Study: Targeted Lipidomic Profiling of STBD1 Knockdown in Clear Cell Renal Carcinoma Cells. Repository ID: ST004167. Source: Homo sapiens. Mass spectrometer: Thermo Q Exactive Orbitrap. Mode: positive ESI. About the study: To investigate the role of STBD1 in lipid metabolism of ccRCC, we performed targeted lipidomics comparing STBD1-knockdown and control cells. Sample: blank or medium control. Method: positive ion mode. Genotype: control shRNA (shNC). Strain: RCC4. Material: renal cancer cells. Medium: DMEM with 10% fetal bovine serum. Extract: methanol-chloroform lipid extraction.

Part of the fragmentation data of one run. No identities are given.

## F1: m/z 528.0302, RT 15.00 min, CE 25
m/z, rel. int. (%)
88.9781, 10
229.8902, 11
265.2640, 13
322.3111, 96
323.3138, 32
371.9808, 12
455.2951, 12
519.5144, 16
528.0309, 100

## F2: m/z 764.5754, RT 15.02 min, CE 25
m/z, rel. int. (%)
102.1283, 100

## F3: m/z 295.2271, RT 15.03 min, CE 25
m/z, rel. int. (%)
90.9773, 100
164.9205, 44
252.1615, 34
277.2172, 95
295.2255, 89

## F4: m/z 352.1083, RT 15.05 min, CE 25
m/z, rel. int. (%)
102.1283, 100

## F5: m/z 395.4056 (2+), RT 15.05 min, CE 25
m/z, rel. int. (%)
97.4817, 4
337.8500, 7
386.8922, 100
387.3932, 29
395.4057, 94
522.5977, 5
711.1484, 4
732.7461, 6

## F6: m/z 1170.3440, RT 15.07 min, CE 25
m/z, rel. int. (%)
86.1015, 82
165.0509, 71
218.8843, 85
245.9512, 80
521.4403, 78
536.3805, 88
547.0320, 78
639.9060, 100
918.7351, 92

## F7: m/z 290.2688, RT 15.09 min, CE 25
m/z, rel. int. (%)
90.9772, 6
140.8181, 4
176.2039, 5
242.2475, 14
252.0218, 5
290.2675, 100

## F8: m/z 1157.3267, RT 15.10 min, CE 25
m/z, rel. int. (%)
179.1654, 74
213.1801, 78
708.8618, 78
878.1157, 100

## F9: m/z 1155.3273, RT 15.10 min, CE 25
m/z, rel. int. (%)
104.0283, 59
140.1659, 70
242.1014, 65
284.2764, 92
392.7477, 74
491.2545, 73
1117.1428, 100

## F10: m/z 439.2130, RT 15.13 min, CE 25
m/z, rel. int. (%)
88.1127, 43
97.4803, 16
102.1283, 100
130.9449, 4
165.2346, 4

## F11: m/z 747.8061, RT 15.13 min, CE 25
m/z, rel. int. (%)
83.0843, 2
83.0899, 6
226.2166, 33
522.5979, 23
747.8065, 100

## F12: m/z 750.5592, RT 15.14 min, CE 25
m/z, rel. int. (%)
88.1127, 100
216.9223, 4
